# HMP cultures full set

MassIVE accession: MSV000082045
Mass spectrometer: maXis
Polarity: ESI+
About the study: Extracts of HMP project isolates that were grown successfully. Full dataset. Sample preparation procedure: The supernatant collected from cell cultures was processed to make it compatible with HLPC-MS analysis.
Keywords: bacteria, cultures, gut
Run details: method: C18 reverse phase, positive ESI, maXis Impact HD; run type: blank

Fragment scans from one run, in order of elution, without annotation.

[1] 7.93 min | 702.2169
x=105.0022 y=17
x=150.0454 y=9
x=167.0557 y=13
x=191.0004 y=8
x=207.0350 y=30
x=208.0325 y=13
x=209.0086 y=8
x=223.0655 y=57
x=224.0604 y=11
x=225.0437 y=46
x=226.0407 y=7
x=267.0031 y=30
x=268.0008 y=17
x=281.0521 y=39
x=282.0581 y=9
x=283.0335 y=11
x=284.0280 y=7
x=285.0075 y=15
x=287.0065 y=7
x=297.0842 y=30
x=298.0819 y=12
x=299.0628 y=23
x=341.0173 y=30
x=355.0694 y=72
x=356.0758 y=24
x=357.0703 y=14
x=359.0309 y=11
x=371.1014 y=100
x=372.1044 y=28
x=373.0731 y=7
x=373.1078 y=15
x=429.0887 y=28
x=430.0833 y=17
x=431.0848 y=14
x=445.1244 y=38
x=446.1172 y=13

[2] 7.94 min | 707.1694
x=91.0560 y=2
x=191.0022 y=2
x=209.0301 y=3
x=223.0603 y=8
x=224.0644 y=2
x=225.0613 y=3
x=226.0422 y=2
x=227.0379 y=1
x=266.9988 y=3
x=269.9651 y=2
x=283.0533 y=2
x=284.0502 y=2
x=284.8216 y=2
x=285.0135 y=1
x=297.0826 y=2
x=298.0763 y=1
x=299.0575 y=2
x=299.0844 y=3
x=300.0592 y=3
x=301.0548 y=2
x=342.0210 y=1
x=355.0656 y=2
x=356.0678 y=4
x=357.0721 y=4
x=359.0669 y=2
x=362.0167 y=2
x=371.0692 y=1
x=371.1039 y=6
x=372.1018 y=4
x=373.1041 y=5
x=429.1023 y=2
x=430.0993 y=1
x=431.0857 y=6
x=446.1124 y=1
x=447.1199 y=3
x=707.1714 y=100

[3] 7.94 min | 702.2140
x=104.9993 y=10
x=149.0443 y=21
x=207.0362 y=26
x=208.0334 y=19
x=209.0034 y=8
x=210.0151 y=9
x=222.9347 y=8
x=223.0671 y=57
x=224.0670 y=20
x=225.0446 y=57
x=266.9962 y=10
x=269.0011 y=16
x=276.9962 y=8
x=281.0497 y=33
x=282.0511 y=13
x=285.0076 y=46
x=297.0884 y=11
x=298.0865 y=13
x=299.0590 y=44
x=301.0760 y=10
x=324.9932 y=8
x=341.0298 y=12
x=355.0685 y=56
x=355.1086 y=15
x=356.0722 y=18
x=357.0623 y=24
x=359.0193 y=13
x=359.0551 y=9
x=371.1012 y=100
x=372.1088 y=46
x=373.0970 y=18
x=429.0923 y=45
x=430.0720 y=13
x=431.0871 y=17
x=445.1277 y=23
x=448.1242 y=9

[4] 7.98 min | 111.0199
x=78.9982 y=32
x=82.9949 y=3
x=83.9956 y=8
x=87.0050 y=3
x=88.0038 y=100
x=89.0032 y=11
x=91.9890 y=4
x=92.9476 y=4
x=93.0017 y=3
x=96.0070 y=3
x=97.0100 y=47
x=97.0459 y=7
x=98.0022 y=17
x=98.9998 y=7
x=100.0118 y=17
x=101.9437 y=3
x=105.9933 y=4
x=106.0117 y=7
x=109.0158 y=4

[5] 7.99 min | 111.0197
x=78.0028 y=10
x=78.9984 y=41
x=83.9989 y=10
x=87.0075 y=12
x=88.0033 y=100
x=89.0009 y=21
x=90.0062 y=5
x=91.0070 y=15
x=92.0109 y=8
x=92.9962 y=6
x=94.0003 y=4
x=97.0091 y=50
x=98.0002 y=34
x=100.0113 y=25
x=101.0098 y=4
x=103.9459 y=2
x=106.0123 y=15
x=109.0197 y=11
x=111.0215 y=9

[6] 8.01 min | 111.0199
x=77.9989 y=4
x=78.9987 y=35
x=79.9939 y=7
x=83.9964 y=21
x=84.0529 y=3
x=84.9946 y=22
x=87.0031 y=6
x=88.0040 y=100
x=89.0023 y=22
x=91.0076 y=4
x=96.9727 y=4
x=97.0095 y=87
x=98.0013 y=19
x=100.0128 y=15
x=101.0093 y=3
x=106.0134 y=11
x=107.0112 y=3
x=109.0160 y=4
x=111.0228 y=11

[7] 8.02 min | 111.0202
x=78.9979 y=64
x=79.9927 y=5
x=83.0639 y=4
x=83.9946 y=10
x=84.9957 y=9
x=87.0036 y=9
x=88.0040 y=100
x=89.0020 y=32
x=91.0063 y=4
x=93.0018 y=5
x=94.0702 y=5
x=97.0086 y=65
x=97.0606 y=4
x=98.0008 y=31
x=100.0111 y=12
x=106.0142 y=20
x=111.0181 y=12

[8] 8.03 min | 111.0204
x=77.9976 y=13
x=78.0153 y=5
x=78.9987 y=45
x=79.9984 y=5
x=83.9965 y=27
x=87.0058 y=4
x=88.0042 y=100
x=89.0010 y=20
x=93.0013 y=24
x=96.9450 y=2
x=97.0095 y=51
x=98.0037 y=7
x=98.9998 y=5
x=100.0137 y=13
x=102.9562 y=3
x=106.0149 y=24
x=106.9903 y=5
x=109.0173 y=6

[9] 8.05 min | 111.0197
x=78.9992 y=66
x=79.9965 y=15
x=83.9966 y=12
x=84.9947 y=10
x=87.0051 y=11
x=88.0037 y=100
x=89.0002 y=24
x=90.0013 y=9
x=91.9905 y=6
x=92.0521 y=4
x=93.0008 y=8
x=97.0092 y=83
x=97.9945 y=7
x=98.0136 y=12
x=98.9991 y=7
x=100.0105 y=6
x=100.9933 y=4
x=101.0121 y=9
x=101.9920 y=4
x=105.9900 y=4
x=106.0157 y=4
x=109.0163 y=5
x=109.1293 y=3

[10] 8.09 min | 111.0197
x=78.0015 y=4
x=78.9983 y=40
x=79.9967 y=5
x=83.9943 y=15
x=84.9033 y=4
x=87.0025 y=3
x=88.0035 y=100
x=89.0018 y=11
x=92.9385 y=3
x=96.0088 y=3
x=97.0092 y=46
x=98.0056 y=6
x=100.0115 y=12
x=101.0078 y=4
x=106.0188 y=4
x=109.0193 y=4

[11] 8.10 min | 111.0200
x=78.0041 y=6
x=78.9991 y=65
x=82.0629 y=7
x=83.9967 y=18
x=84.0504 y=6
x=88.0034 y=99
x=89.0020 y=39
x=90.9432 y=6
x=92.0057 y=8
x=92.9998 y=13
x=93.0458 y=6
x=94.0006 y=3
x=95.0086 y=6
x=97.0092 y=100
x=97.9981 y=34
x=99.0114 y=6
x=100.0096 y=26
x=106.0133 y=16
x=107.0115 y=13
x=108.8817 y=4
x=109.0227 y=10

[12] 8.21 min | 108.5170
x=88.0034 y=100
x=99.9472 y=89

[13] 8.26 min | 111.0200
x=74.9361 y=4
x=78.0010 y=10
x=78.9326 y=5
x=78.9985 y=28
x=79.9960 y=4
x=83.9957 y=36
x=84.9922 y=20
x=87.0041 y=6
x=88.0032 y=100
x=88.0365 y=2
x=89.0017 y=20
x=91.0026 y=5
x=93.0001 y=10
x=93.0496 y=6
x=93.9986 y=11
x=97.0081 y=35
x=97.0775 y=3
x=98.0043 y=22
x=98.9999 y=5
x=100.0140 y=17
x=100.9928 y=5
x=101.0083 y=2
x=105.9905 y=5
x=106.0139 y=11
x=107.9526 y=5
x=109.0167 y=3
x=109.0795 y=7

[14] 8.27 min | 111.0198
x=78.9973 y=78
x=79.9957 y=24
x=83.0016 y=13
x=83.9966 y=26
x=87.0040 y=44
x=88.0036 y=100
x=89.0021 y=50
x=90.9214 y=10
x=91.1027 y=12
x=95.8867 y=9
x=97.0103 y=32
x=97.9951 y=17
x=98.0136 y=25
x=100.0109 y=27
x=100.9410 y=13
x=107.0181 y=22
x=109.0180 y=11

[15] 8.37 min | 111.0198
x=77.9989 y=5
x=78.9988 y=43
x=79.9988 y=6
x=83.0672 y=4
x=83.9959 y=15
x=87.0027 y=6
x=88.0033 y=85
x=89.0017 y=26
x=89.0545 y=7
x=93.0004 y=11
x=97.0089 y=100
x=98.0028 y=30
x=100.0175 y=11
x=100.9283 y=4
x=101.9460 y=5
x=102.0929 y=5
x=106.0121 y=14
x=109.0227 y=4
x=111.0185 y=14

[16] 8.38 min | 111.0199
x=79.0000 y=31
x=79.9963 y=16
x=81.0563 y=7
x=83.9978 y=12
x=87.0026 y=24
x=88.0030 y=100
x=89.0030 y=18
x=91.0086 y=17
x=93.0010 y=9
x=96.9874 y=5
x=97.0081 y=54
x=97.1013 y=4
x=98.0001 y=47
x=98.9995 y=14
x=100.0132 y=35
x=101.0117 y=7
x=106.0152 y=20
x=107.0125 y=6
x=108.0327 y=3

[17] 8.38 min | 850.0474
x=77.0201 y=3
x=107.0820 y=3
x=152.0575 y=3
x=173.0189 y=3
x=178.9996 y=3
x=210.9319 y=2
x=211.8839 y=3
x=212.9168 y=6
x=227.9252 y=5
x=228.9030 y=3
x=233.9068 y=3
x=234.9691 y=3
x=236.9568 y=3
x=245.9291 y=5
x=247.0070 y=3
x=247.9290 y=3
x=250.9148 y=6
x=251.0461 y=3
x=257.9582 y=3
x=318.1167 y=3
x=319.9371 y=4
x=324.9262 y=2
x=340.9107 y=3
x=348.9710 y=3
x=356.0760 y=3
x=360.9409 y=3
x=368.9713 y=3
x=379.0237 y=4
x=445.1328 y=3
x=545.9490 y=2
x=655.9779 y=3
x=675.9781 y=9
x=808.0004 y=100
x=809.0043 y=20
x=810.0116 y=3
x=850.0504 y=11

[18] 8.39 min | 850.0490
x=90.9733 y=3
x=95.0055 y=3
x=149.9440 y=3
x=162.9069 y=3
x=166.9544 y=3
x=180.9781 y=3
x=216.9709 y=3
x=219.1020 y=3
x=221.0818 y=3
x=226.9090 y=3
x=227.9244 y=6
x=228.9121 y=3
x=234.9641 y=5
x=236.9538 y=4
x=245.9368 y=5
x=246.9232 y=3
x=255.9137 y=2
x=256.9589 y=3
x=267.0773 y=3
x=274.9780 y=3
x=299.9289 y=5
x=328.9636 y=3
x=363.1734 y=3
x=452.7312 y=3
x=481.2973 y=2
x=563.9705 y=5
x=583.9617 y=4
x=595.0399 y=2
x=655.9639 y=4
x=655.9975 y=3
x=675.9751 y=4
x=807.9961 y=100
x=808.9987 y=12
x=810.0084 y=3
x=846.5643 y=3
x=850.0447 y=12

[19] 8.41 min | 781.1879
x=150.9816 y=2
x=207.0390 y=3
x=208.0352 y=3
x=223.0633 y=6
x=224.0659 y=5
x=225.0442 y=6
x=225.1214 y=2
x=266.9966 y=3
x=281.0473 y=7
x=283.0502 y=5
x=284.0510 y=3
x=284.8115 y=2
x=285.0093 y=3
x=286.0085 y=3
x=297.0998 y=2
x=299.0716 y=3
x=300.0630 y=3
x=301.0564 y=3
x=342.0041 y=4
x=355.0666 y=6
x=356.0732 y=8
x=357.0724 y=5
x=360.0260 y=2
x=362.0225 y=2
x=371.0993 y=11
x=372.1017 y=9
x=373.1025 y=9
x=374.1005 y=2
x=429.0966 y=3
x=431.0892 y=5
x=446.1166 y=2
x=447.1156 y=7
x=448.1241 y=3
x=505.1122 y=2
x=693.9913 y=9
x=781.1889 y=100

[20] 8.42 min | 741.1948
x=147.0657 y=33
x=148.0668 y=11
x=149.0429 y=58
x=150.0416 y=16
x=167.0563 y=19
x=191.0005 y=19
x=207.0347 y=12
x=221.0855 y=25
x=225.0448 y=28
x=239.0957 y=27
x=267.0007 y=15
x=281.0507 y=62
x=282.0565 y=12
x=283.0285 y=8
x=283.0534 y=13
x=299.0637 y=100
x=300.0642 y=29
x=324.9909 y=8
x=326.9757 y=13
x=327.9533 y=6
x=341.0134 y=9
x=344.9757 y=12
x=346.9846 y=9
x=355.0641 y=18
x=356.0671 y=11
x=357.0724 y=9
x=359.0302 y=42
x=360.0320 y=17
x=415.0365 y=12
x=416.0356 y=15
x=417.0408 y=9
x=429.0874 y=26
x=429.1577 y=7
x=430.0883 y=14
x=503.1052 y=45
x=504.1036 y=18

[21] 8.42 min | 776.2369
x=148.0651 y=7
x=149.0461 y=11
x=190.9006 y=8
x=207.0330 y=22
x=223.0631 y=37
x=224.0665 y=15
x=225.0413 y=20
x=248.9895 y=7
x=265.0202 y=17
x=267.0005 y=30
x=268.0034 y=13
x=269.0011 y=14
x=281.0516 y=34
x=283.0392 y=14
x=285.0094 y=32
x=297.0852 y=16
x=298.0844 y=14
x=299.0601 y=48
x=301.0711 y=10
x=324.9810 y=7
x=341.0170 y=18
x=355.0689 y=50
x=356.0697 y=14
x=357.0633 y=7
x=359.0312 y=15
x=371.1033 y=100
x=372.1015 y=32
x=373.0923 y=13
x=429.0931 y=26
x=445.1210 y=49
x=446.1238 y=21
x=447.1146 y=16
x=503.1060 y=18
x=504.1002 y=7
x=505.1031 y=7
x=693.9938 y=9

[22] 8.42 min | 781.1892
x=147.0630 y=2
x=149.0423 y=2
x=167.0588 y=3
x=207.0351 y=9
x=208.0329 y=3
x=223.0637 y=7
x=224.0739 y=3
x=225.0461 y=8
x=267.0005 y=3
x=268.0005 y=3
x=268.9960 y=2
x=281.0502 y=5
x=285.0129 y=2
x=297.0762 y=3
x=298.0808 y=2
x=299.0669 y=6
x=300.0645 y=4
x=301.0635 y=6
x=342.0170 y=3
x=355.0670 y=14
x=356.0716 y=7
x=357.0679 y=5
x=358.0666 y=4
x=359.0259 y=3
x=371.1042 y=14
x=372.1050 y=10
x=373.0970 y=10
x=374.0962 y=4
x=430.0819 y=3
x=431.0868 y=5
x=445.1212 y=7
x=446.1258 y=4
x=447.1201 y=8
x=505.0965 y=3
x=693.9857 y=4
x=781.1875 y=100

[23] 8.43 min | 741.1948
x=147.0669 y=37
x=149.0439 y=33
x=150.0465 y=12
x=167.0595 y=10
x=207.0327 y=23
x=221.0797 y=19
x=225.0453 y=20
x=239.1011 y=17
x=267.0094 y=13
x=281.0494 y=67
x=282.0530 y=30
x=283.0508 y=12
x=284.0320 y=8
x=285.0063 y=9
x=286.0124 y=9
x=299.0635 y=100
x=300.0635 y=23
x=326.9634 y=12
x=341.0273 y=7
x=344.9778 y=21
x=346.9777 y=8
x=355.0679 y=21
x=356.0760 y=14
x=359.0230 y=21
x=360.0316 y=17
x=361.0244 y=15
x=401.9806 y=8
x=415.0341 y=34
x=416.0388 y=13
x=417.0329 y=13
x=429.0888 y=20
x=430.0860 y=8
x=434.0948 y=9
x=503.1104 y=36
x=504.1112 y=20
x=505.1033 y=8

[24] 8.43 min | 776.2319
x=147.0669 y=32
x=191.0019 y=11
x=207.0352 y=34
x=223.0660 y=58
x=225.0416 y=62
x=265.0172 y=19
x=266.9976 y=47
x=281.0548 y=71
x=282.0506 y=29
x=283.0254 y=11
x=285.0059 y=50
x=286.0133 y=11
x=297.0811 y=28
x=297.1137 y=11
x=299.0635 y=78
x=324.9829 y=11
x=342.0266 y=12
x=355.0709 y=72
x=356.0755 y=32
x=357.0711 y=18
x=358.0736 y=12
x=359.0187 y=14
x=360.0239 y=12
x=371.1014 y=100
x=372.1038 y=43
x=373.0968 y=24
x=374.0984 y=15
x=415.0377 y=11
x=417.0405 y=17
x=429.0584 y=12
x=429.0919 y=31
x=430.1047 y=18
x=445.1220 y=49
x=446.1143 y=21
x=447.1012 y=12
x=693.9893 y=26

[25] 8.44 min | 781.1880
x=124.0441 y=5
x=167.0799 y=6
x=178.8958 y=5
x=191.0000 y=7
x=198.0791 y=5
x=208.0353 y=7
x=223.0595 y=8
x=224.0824 y=5
x=225.0440 y=16
x=227.0261 y=5
x=266.9738 y=5
x=267.9995 y=8
x=281.0519 y=14
x=282.0565 y=5
x=283.0651 y=9
x=298.0879 y=6
x=299.0672 y=14
x=341.0091 y=6
x=355.0675 y=8
x=356.0681 y=9
x=357.0741 y=6
x=360.0449 y=5
x=371.0990 y=18
x=372.1006 y=7
x=373.1057 y=18
x=374.1533 y=6
x=390.3476 y=5
x=429.0877 y=5
x=431.0904 y=9
x=446.1193 y=10
x=505.1185 y=8
x=561.9788 y=5
x=693.9946 y=22
x=768.4726 y=6
x=779.0706 y=6
x=781.1866 y=100

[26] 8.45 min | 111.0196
x=78.9982 y=36
x=79.9945 y=11
x=82.9955 y=7
x=83.9973 y=21
x=85.0474 y=4
x=87.0008 y=3
x=88.0034 y=100
x=88.9964 y=4
x=91.0072 y=7
x=92.0037 y=5
x=93.0016 y=36
x=93.9962 y=5
x=97.0114 y=55
x=98.0010 y=40
x=99.0112 y=6
x=100.0139 y=13
x=105.9911 y=6
x=106.0140 y=23
x=111.0169 y=8

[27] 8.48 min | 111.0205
x=78.9980 y=57
x=79.9939 y=5
x=82.9968 y=4
x=83.9976 y=8
x=84.9957 y=5
x=87.0022 y=4
x=88.0033 y=100
x=89.0023 y=14
x=91.0047 y=4
x=93.0043 y=13
x=93.9988 y=5
x=97.0092 y=49
x=98.0100 y=5
x=100.0148 y=12
x=101.9453 y=3
x=103.9437 y=5
x=106.0150 y=20
x=109.0172 y=5
x=111.0193 y=11

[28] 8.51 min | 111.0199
x=78.9996 y=37
x=83.0618 y=5
x=84.0060 y=6
x=84.9942 y=3
x=87.0030 y=6
x=88.0035 y=100
x=88.0657 y=4
x=89.0022 y=9
x=93.0020 y=10
x=97.0092 y=45
x=97.9962 y=4
x=98.9968 y=11
x=100.0146 y=13
x=101.1134 y=3
x=101.9462 y=3
x=106.0128 y=4
x=107.0187 y=3
x=109.0181 y=8
x=111.0192 y=8

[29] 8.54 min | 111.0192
x=77.9997 y=12
x=78.9979 y=28
x=79.9944 y=11
x=83.9961 y=39
x=88.0034 y=100
x=89.0030 y=29
x=92.9883 y=9
x=93.0025 y=24
x=97.0094 y=58
x=98.0000 y=11

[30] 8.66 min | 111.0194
x=77.9982 y=11
x=83.9956 y=16
x=87.9813 y=7
x=88.0041 y=100
x=89.0015 y=22
x=93.0021 y=11
x=93.9980 y=9
x=97.0094 y=42
x=98.0094 y=18
x=99.0104 y=9
x=100.0138 y=10
x=101.0119 y=9
x=105.9917 y=18
x=106.0136 y=7
x=109.0167 y=10

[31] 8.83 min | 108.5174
x=87.0027 y=96
x=91.5385 y=100

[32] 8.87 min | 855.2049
x=149.0418 y=6
x=207.0311 y=11
x=223.0606 y=12
x=224.0652 y=5
x=225.0447 y=7
x=267.0016 y=8
x=281.0451 y=13
x=282.0479 y=7
x=283.0424 y=4
x=285.0049 y=7
x=297.0831 y=5
x=298.0795 y=7
x=299.0606 y=8
x=300.0584 y=4
x=300.0720 y=5
x=301.0562 y=8
x=341.0169 y=10
x=355.0680 y=26
x=356.0724 y=21
x=357.0696 y=12
x=358.0670 y=6
x=359.0239 y=7
x=360.0251 y=6
x=371.1026 y=25
x=372.1032 y=17
x=373.1000 y=16
x=429.0899 y=6
x=430.0826 y=7
x=431.0883 y=4
x=445.0963 y=4
x=445.1253 y=9
x=446.1116 y=9
x=447.1126 y=13
x=448.1302 y=4
x=809.0224 y=4
x=855.2037 y=100

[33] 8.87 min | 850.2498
x=148.0739 y=10
x=149.0415 y=14
x=167.0520 y=9
x=190.9998 y=13
x=207.0320 y=48
x=223.0645 y=26
x=225.0418 y=19
x=227.9229 y=13
x=245.9416 y=10
x=248.9832 y=14
x=250.9679 y=10
x=265.0221 y=13
x=266.9978 y=58
x=268.0016 y=10
x=281.0513 y=45
x=285.0081 y=40
x=297.0840 y=12
x=298.0833 y=9
x=299.0618 y=33
x=300.0636 y=21
x=341.0154 y=19
x=355.0698 y=76
x=356.0700 y=18
x=359.0295 y=30
x=371.1002 y=100
x=372.1031 y=38
x=373.0964 y=18
x=429.0886 y=19
x=430.0804 y=10
x=445.1176 y=40
x=446.1232 y=10
x=447.1175 y=24
x=519.1407 y=13
x=675.9917 y=14
x=808.0002 y=83
x=809.0129 y=17

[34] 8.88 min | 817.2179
x=147.0171 y=10
x=147.0634 y=12
x=149.0445 y=52
x=193.0814 y=8
x=207.0331 y=20
x=221.0850 y=35
x=222.0772 y=8
x=223.0854 y=16
x=225.0426 y=21
x=226.0420 y=21
x=239.0947 y=59
x=265.0202 y=13
x=267.0007 y=12
x=267.9954 y=10
x=268.9785 y=8
x=281.0526 y=39
x=283.0306 y=9
x=285.0087 y=17
x=286.0156 y=8
x=295.1006 y=8
x=299.0626 y=61
x=300.0633 y=18
x=301.0717 y=14
x=341.0164 y=19
x=355.0698 y=100
x=356.0679 y=32
x=357.0703 y=35
x=359.0277 y=15
x=373.0792 y=15
x=402.9758 y=8
x=415.0372 y=22
x=416.0314 y=9
x=429.0912 y=43
x=430.0866 y=10
x=503.0905 y=9
x=505.1108 y=8

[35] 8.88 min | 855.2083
x=147.0613 y=8
x=190.9092 y=6
x=207.0347 y=12
x=221.0814 y=7
x=223.0670 y=9
x=224.0678 y=6
x=225.0434 y=10
x=227.0410 y=6
x=267.9903 y=8
x=268.9978 y=7
x=281.0531 y=11
x=282.0484 y=6
x=284.0556 y=8
x=285.0067 y=7
x=297.0874 y=13
x=299.0600 y=12
x=341.0213 y=6
x=355.0708 y=27
x=356.0650 y=21
x=357.0622 y=22
x=359.0193 y=7
x=371.1005 y=43
x=372.0746 y=11
x=372.1007 y=21
x=373.0984 y=39
x=374.0987 y=14
x=430.0897 y=10
x=431.0875 y=8
x=445.1158 y=10
x=446.1349 y=8
x=447.1160 y=19
x=505.1144 y=6
x=807.9992 y=7
x=808.9957 y=6
x=851.0497 y=6
x=855.2067 y=100

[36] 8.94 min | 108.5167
x=87.0011 y=100
x=90.5059 y=53
x=98.5118 y=58

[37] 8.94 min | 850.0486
x=155.9516 y=4
x=162.0158 y=4
x=165.0507 y=3
x=176.9860 y=3
x=185.9513 y=4
x=190.8990 y=4
x=210.9130 y=3
x=212.9153 y=7
x=227.9220 y=7
x=228.9168 y=9
x=245.9375 y=7
x=251.9560 y=4
x=259.9402 y=3
x=284.8206 y=5
x=299.9322 y=4
x=307.2660 y=3
x=317.9368 y=4
x=320.9193 y=4
x=327.2200 y=4
x=359.9593 y=5
x=405.1539 y=4
x=460.9899 y=3
x=467.7493 y=4
x=504.6906 y=4
x=523.9568 y=3
x=543.9565 y=3
x=563.9449 y=3
x=563.9739 y=4
x=675.9766 y=16
x=676.9765 y=4
x=679.1887 y=4
x=808.0029 y=100
x=808.1040 y=5
x=809.0073 y=20
x=810.0199 y=5
x=850.0496 y=13

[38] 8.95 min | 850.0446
x=175.9763 y=2
x=190.9046 y=2
x=207.9199 y=4
x=227.9253 y=5
x=232.9233 y=3
x=237.9510 y=3
x=245.9382 y=4
x=249.9030 y=2
x=250.9199 y=4
x=266.9552 y=2
x=299.9315 y=5
x=319.9164 y=3
x=320.9282 y=2
x=341.0178 y=2
x=348.9376 y=3
x=359.9460 y=4
x=381.2369 y=2
x=431.9435 y=2
x=445.1189 y=4
x=451.9699 y=2
x=452.9330 y=2
x=563.9709 y=3
x=565.8965 y=3
x=583.9850 y=3
x=584.9567 y=2
x=647.9577 y=2
x=675.9788 y=11
x=677.9914 y=2
x=695.9916 y=6
x=808.0014 y=100
x=808.9200 y=3
x=808.9979 y=20
x=828.6917 y=2
x=850.0500 y=10

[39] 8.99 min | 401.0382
x=80.9486 y=22
x=85.1023 y=9
x=97.0996 y=13
x=107.9652 y=12
x=121.1022 y=9
x=127.1102 y=13
x=150.0563 y=9
x=162.9963 y=10
x=165.0562 y=12
x=173.0310 y=9
x=181.1033 y=11
x=190.9014 y=100
x=191.1723 y=6
x=191.8974 y=18
x=195.1149 y=8
x=208.9254 y=9
x=211.1292 y=15
x=225.0648 y=11
x=225.1846 y=9
x=233.1268 y=62
x=234.1016 y=8
x=234.1231 y=7
x=279.2675 y=8
x=281.1075 y=16
x=315.1570 y=9
x=325.1639 y=11
x=345.0879 y=9
x=348.9866 y=14
x=399.1599 y=21
x=399.2267 y=8
x=399.2701 y=19
x=399.3227 y=19

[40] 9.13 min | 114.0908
x=99.0059 y=7
x=114.0900 y=100
